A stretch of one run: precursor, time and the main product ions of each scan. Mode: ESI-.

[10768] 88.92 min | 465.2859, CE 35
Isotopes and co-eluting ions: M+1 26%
[175.044=6 214.898=3 253.083=3 292.820=10 321.374=4 327.009=3 373.240=6 377.886=3 380.943=7 389.385=9 391.158=3 418.947=10 421.508=18 429.028=7 430.739=5 432.529=6 447.273=100 448.301=9 449.407=19 450.388=5]

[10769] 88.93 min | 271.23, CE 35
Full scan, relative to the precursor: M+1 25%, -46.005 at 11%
[96.936=5 155.165=23 196.871=8 212.999=6 214.256=4 225.261=100 227.070=18 235.115=33 251.144=25 253.195=86 255.065=9]

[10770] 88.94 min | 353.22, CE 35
[277.286=4 335.249=100 336.109=5 337.322=14]

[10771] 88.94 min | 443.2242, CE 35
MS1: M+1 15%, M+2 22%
[243.092=27 253.175=11 277.113=10 293.034=11 312.364=4 335.259=14 337.114=12 353.331=100 383.192=5 385.277=8 386.813=16 387.426=64 388.384=17 389.468=31 396.428=6 397.355=18 398.926=9 400.827=22 406.396=7 407.328=17 412.962=8 424.702=63]

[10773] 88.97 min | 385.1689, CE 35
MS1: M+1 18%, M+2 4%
[305.255=100 367.420=5]

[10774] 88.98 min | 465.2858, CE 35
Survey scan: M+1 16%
[153.122=8 194.831=7 305.069=7 333.377=6 347.295=17 357.295=4 363.157=10 385.752=10 392.211=5 405.168=7 411.115=11 419.122=25 421.167=17 422.226=32 424.727=7 427.136=15 429.330=21 443.347=18 445.068=10 447.202=100 449.437=16 450.417=6]

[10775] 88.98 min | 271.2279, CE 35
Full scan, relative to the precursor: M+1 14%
[97.067=3 98.971=6 155.195=12 182.880=3 209.254=8 225.287=100 227.184=33 235.251=24 251.286=16 253.207=80 255.084=4 255.995=3]

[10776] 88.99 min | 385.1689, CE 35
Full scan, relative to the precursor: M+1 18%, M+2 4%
[305.278=91 306.314=100 339.849=4 367.384=15 368.427=3 371.459=3]

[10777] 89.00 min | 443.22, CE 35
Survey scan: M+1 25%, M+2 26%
[131.020=8 183.185=8 184.955=9 242.912=14 271.309=9 293.088=29 299.279=12 324.258=10 351.247=9 353.392=73 369.399=11 381.401=9 387.169=36 387.790=9 397.267=36 399.204=40 399.982=15 406.752=14 407.376=8 411.491=8 425.256=100 427.079=20]

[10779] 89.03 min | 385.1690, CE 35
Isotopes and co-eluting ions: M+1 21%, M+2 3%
[305.244=100 367.273=3]

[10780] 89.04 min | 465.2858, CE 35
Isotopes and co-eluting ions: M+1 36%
[174.905=8 193.108=28 211.253=15 213.044=7 297.195=29 309.307=7 337.268=7 362.924=31 380.997=17 395.987=18 405.419=9 411.475=21 419.098=18 420.842=12 421.506=31 423.210=9 425.331=21 429.306=26 431.454=24 447.445=100 448.425=48 455.526=26]

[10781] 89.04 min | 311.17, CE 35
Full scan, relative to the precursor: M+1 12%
[169.890=4 182.972=100 183.984=19 197.058=11 198.155=4 247.304=3 249.296=28 267.223=15 293.148=54]

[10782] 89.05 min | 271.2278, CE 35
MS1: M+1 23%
[99.000=6 155.170=7 193.097=4 203.042=4 209.193=4 213.254=5 227.227=13 235.134=16 241.265=4 243.194=3 251.285=18 253.316=100 255.258=18]

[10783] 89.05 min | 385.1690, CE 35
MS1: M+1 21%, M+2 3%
[305.227=100 306.309=77 367.322=9 368.274=5]

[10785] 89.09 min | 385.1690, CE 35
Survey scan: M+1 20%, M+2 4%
[305.308=100]

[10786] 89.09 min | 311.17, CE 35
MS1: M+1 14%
[170.032=5 183.084=100 183.997=22 197.131=10 198.168=4 212.135=4 225.128=4 226.069=7 243.278=3 247.087=9 249.307=29 253.054=5 267.090=13 293.272=45 295.220=3]

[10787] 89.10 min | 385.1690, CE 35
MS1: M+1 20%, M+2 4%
[305.279=100 306.370=67 367.432=7 368.358=4]

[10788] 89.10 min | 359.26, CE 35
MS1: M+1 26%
[341.306=100 343.350=6]

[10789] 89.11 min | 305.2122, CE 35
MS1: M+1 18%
[261.211=4 287.222=100]

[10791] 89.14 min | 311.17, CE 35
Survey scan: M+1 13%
[182.996=100 184.033=14 197.017=13 198.119=6 211.978=3 226.082=5 249.211=25 267.191=7 293.248=48]

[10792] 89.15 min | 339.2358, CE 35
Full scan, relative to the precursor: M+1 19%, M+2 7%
[170.103=5 183.048=43 184.062=11 196.905=3 198.111=3 226.040=3 239.169=6 277.346=4 285.153=5 295.211=8 296.065=6 303.075=4 311.304=3 321.295=100 322.711=8 323.357=33]

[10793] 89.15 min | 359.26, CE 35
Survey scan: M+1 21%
[341.291=100 343.322=4]

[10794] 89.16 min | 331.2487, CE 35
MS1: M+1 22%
[190.880=4 256.919=4 268.055=4 269.106=6 285.191=20 287.297=8 299.333=5 301.352=4 310.809=5 313.185=100]

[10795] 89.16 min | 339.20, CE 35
[183.001=51 184.069=4 197.142=4 198.145=4 211.117=3 239.180=3 267.160=7 271.102=8 275.337=5 293.307=4 295.276=6 311.349=7 321.305=100 323.278=43]

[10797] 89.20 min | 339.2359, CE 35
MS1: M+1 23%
[183.097=37 184.084=7 197.065=6 211.774=3 279.276=4 295.163=6 321.197=100 322.198=6 323.364=31]

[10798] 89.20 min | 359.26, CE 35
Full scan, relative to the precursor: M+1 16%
[341.380=100 343.402=6]

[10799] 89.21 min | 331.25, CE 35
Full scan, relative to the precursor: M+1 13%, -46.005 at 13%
[269.313=7 275.111=6 285.021=6 295.297=4 313.209=100]

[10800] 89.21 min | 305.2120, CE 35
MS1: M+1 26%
[287.238=100]

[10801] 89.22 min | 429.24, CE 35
[176.159=7 188.809=3 198.977=4 202.255=4 258.139=6 309.265=6 314.267=4 325.387=15 327.119=10 335.191=4 341.305=27 342.912=18 349.333=100 369.318=13 370.262=6 372.401=4 383.101=10 384.868=58 387.323=4 401.169=15 410.995=74 413.322=6]

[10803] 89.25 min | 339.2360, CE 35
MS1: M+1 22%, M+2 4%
[169.982=3 182.977=61 184.011=10 198.137=4 225.218=7 254.174=5 277.166=7 281.289=4 295.265=12 321.231=100 322.068=6 323.256=41]

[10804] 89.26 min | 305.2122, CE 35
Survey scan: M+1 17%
[261.291=5 287.253=100]

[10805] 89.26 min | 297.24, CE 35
[182.999=54 184.055=15 196.911=11 198.118=7 209.124=3 211.103=9 213.068=3 237.239=15 251.232=10 254.085=4 255.070=8 261.855=27 267.207=5 269.240=6 277.136=5 279.303=100 281.197=11]

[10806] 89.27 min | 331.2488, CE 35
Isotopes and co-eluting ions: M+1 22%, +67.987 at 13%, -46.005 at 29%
[213.071=3 247.019=3 249.196=5 269.225=12 271.293=5 285.021=16 287.132=11 295.181=9 299.289=9 301.362=4 313.297=100]

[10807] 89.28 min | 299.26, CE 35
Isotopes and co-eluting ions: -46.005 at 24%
[93.031=4 129.997=6 185.884=4 205.111=3 221.224=7 223.253=6 227.252=5 235.009=4 237.208=24 238.839=12 262.072=24 263.182=16 264.049=13 280.142=8 281.332=100 283.221=38 284.272=6 296.318=4]

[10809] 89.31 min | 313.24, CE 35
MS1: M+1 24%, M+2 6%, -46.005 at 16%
[185.094=18 197.068=6 199.095=9 239.255=3 242.198=3 247.004=4 253.177=44 267.280=8 269.183=16 277.236=6 295.195=100]

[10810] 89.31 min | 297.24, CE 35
[183.079=48 184.091=20 196.942=7 209.199=6 211.000=3 211.969=5 225.251=8 235.282=5 237.288=7 253.266=72 255.289=6 261.207=11 261.939=12 269.288=5 279.325=100 281.166=3]

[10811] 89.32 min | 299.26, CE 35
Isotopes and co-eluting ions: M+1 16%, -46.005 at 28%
[143.043=5 152.054=3 153.159=4 181.017=5 185.077=3 197.166=5 209.056=5 221.088=4 253.136=45 255.244=35 256.223=4 261.963=14 263.177=18 263.894=14 269.289=4 271.240=8 276.814=4 281.352=100 283.112=21]

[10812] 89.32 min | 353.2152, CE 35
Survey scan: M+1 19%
[259.318=12 309.351=4 311.008=3 316.920=8 325.363=3 335.345=100 336.417=5 337.419=15]

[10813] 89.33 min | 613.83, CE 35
[399.304=12 417.180=23 435.349=12 456.337=11 477.242=16 478.333=31 483.475=21 487.109=12 515.277=43 521.243=42 537.735=13 541.490=18 546.272=11 557.150=13 566.999=53 567.615=36 569.365=99 570.544=14 578.324=73 594.065=24 595.228=100 596.262=35]

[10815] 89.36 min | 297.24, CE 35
[96.935=6 183.008=65 184.008=15 185.025=3 195.082=4 199.126=12 209.241=3 223.147=7 225.199=5 235.160=9 253.198=100 255.196=5 261.083=4 261.962=8 279.342=73 280.018=5 281.081=10]

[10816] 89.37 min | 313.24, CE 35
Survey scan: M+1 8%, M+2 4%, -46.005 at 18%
[115.055=3 183.038=16 185.006=17 198.792=5 211.003=5 235.210=3 241.052=7 253.281=56 255.969=5 268.067=3 269.265=27 281.056=5 295.196=100 297.137=13]

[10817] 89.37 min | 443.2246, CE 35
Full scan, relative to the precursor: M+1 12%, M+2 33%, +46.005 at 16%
[128.878=9 181.166=10 230.170=10 293.108=14 295.329=8 325.721=11 331.288=9 337.362=18 351.411=7 353.254=38 355.404=22 375.301=26 381.427=12 383.472=9 385.675=7 387.464=100 395.414=14 397.390=6 398.889=33 407.084=16 424.369=6 425.320=45]

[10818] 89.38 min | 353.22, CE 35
[259.295=9 309.308=5 311.325=3 335.296=100 337.364=6]

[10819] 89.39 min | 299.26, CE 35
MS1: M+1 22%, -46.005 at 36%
[148.944=3 165.090=5 186.059=5 200.130=5 211.164=10 223.255=4 227.181=4 237.271=12 238.195=12 240.031=6 240.989=8 243.227=4 260.796=3 262.082=8 263.273=17 264.038=7 268.183=6 271.171=6 281.257=100 283.282=12 284.343=4]

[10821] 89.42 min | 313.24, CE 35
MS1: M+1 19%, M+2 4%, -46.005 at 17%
[184.138=3 185.016=21 197.056=18 199.010=5 201.232=6 213.097=11 219.108=3 237.104=3 239.101=7 251.294=21 253.181=52 267.228=22 269.289=44 277.302=6 295.322=100 297.094=14]

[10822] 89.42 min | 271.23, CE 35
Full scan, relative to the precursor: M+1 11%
[93.029=5 155.132=10 156.953=5 197.204=5 204.927=6 209.240=15 211.094=5 212.883=4 225.207=33 234.961=8 253.236=100 255.124=38]

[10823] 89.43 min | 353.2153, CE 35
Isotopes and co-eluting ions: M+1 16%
[182.949=4 259.293=12 309.170=5 335.307=100 337.241=18]

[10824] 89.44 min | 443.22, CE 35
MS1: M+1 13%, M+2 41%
[196.964=12 213.259=9 247.183=9 253.201=10 293.093=21 294.032=11 335.314=27 349.358=8 352.654=7 353.359=46 369.242=15 385.389=11 387.425=100 388.418=43 389.303=20 397.372=29 399.283=18 405.311=14 409.218=10 422.970=7 425.305=99 427.700=12]

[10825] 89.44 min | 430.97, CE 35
[168.950=23 200.822=6 231.127=18 247.054=13 280.887=28 297.236=9 341.274=12 342.176=17 347.208=9 349.255=24 363.179=13 370.426=10 373.318=8 384.315=10 387.314=17 389.379=7 392.943=21 394.361=15 396.375=18 412.262=20 413.280=100 414.271=23]

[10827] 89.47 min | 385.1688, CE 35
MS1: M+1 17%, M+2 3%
[305.227=100]

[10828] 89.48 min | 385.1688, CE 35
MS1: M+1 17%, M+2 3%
[305.269=100 306.274=80]

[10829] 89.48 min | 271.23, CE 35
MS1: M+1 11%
[110.877=5 142.933=7 197.035=12 199.153=3 225.286=100 229.878=4 235.044=7 241.188=9 251.001=6 253.244=98 255.052=26]

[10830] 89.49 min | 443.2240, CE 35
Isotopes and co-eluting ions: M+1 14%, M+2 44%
[171.059=15 178.913=17 197.012=17 212.936=17 242.996=13 277.156=20 293.106=38 301.377=33 338.952=20 353.418=66 354.292=14 381.386=26 383.336=15 387.473=63 389.432=50 393.093=21 396.892=42 397.695=23 406.182=19 407.045=26 416.197=25 425.011=100]

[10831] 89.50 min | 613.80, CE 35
[237.274=15 240.846=12 318.975=12 325.005=24 353.232=29 374.230=11 440.054=12 469.081=20 512.034=14 516.305=24 525.342=19 531.492=12 553.330=18 562.326=14 566.991=100 572.269=20 575.325=10 576.978=24 578.123=43 585.516=15 594.420=52 596.302=16]

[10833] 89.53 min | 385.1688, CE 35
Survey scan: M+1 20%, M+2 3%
[305.285=100]

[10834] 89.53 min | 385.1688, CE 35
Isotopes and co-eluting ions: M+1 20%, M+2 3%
[305.238=87 306.336=100 367.430=4]

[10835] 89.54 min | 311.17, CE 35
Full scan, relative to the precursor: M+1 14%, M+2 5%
[182.993=100 183.989=14 196.987=5 198.083=5 247.134=4 249.209=21 251.082=3 283.214=4 293.242=40]

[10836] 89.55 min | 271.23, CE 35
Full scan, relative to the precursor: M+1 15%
[122.923=4 129.059=5 168.993=5 187.077=4 211.215=9 213.098=4 225.265=74 227.092=36 235.098=20 242.182=4 243.231=5 253.184=100 255.080=30]

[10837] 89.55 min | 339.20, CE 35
[182.957=68 184.083=10 197.078=7 244.129=4 281.218=5 303.235=4 321.314=100 323.367=45]

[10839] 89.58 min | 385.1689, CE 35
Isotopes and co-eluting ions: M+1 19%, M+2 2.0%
[305.252=100]

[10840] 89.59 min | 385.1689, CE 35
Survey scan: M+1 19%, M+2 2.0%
[305.238=100 306.265=79]

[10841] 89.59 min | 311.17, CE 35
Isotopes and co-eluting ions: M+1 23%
[182.979=100 183.960=24 197.088=15 198.127=9 247.272=10 249.255=20 267.311=20 293.191=53 293.926=3 295.181=3]

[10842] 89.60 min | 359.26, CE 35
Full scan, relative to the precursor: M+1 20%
[341.348=100 343.281=5]

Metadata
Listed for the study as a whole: food metagenome, blank sample
MS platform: LTQ-FT (Thermo Fisher Scientific)
Sample: food: Yogurt; organism: food metagenome
Study: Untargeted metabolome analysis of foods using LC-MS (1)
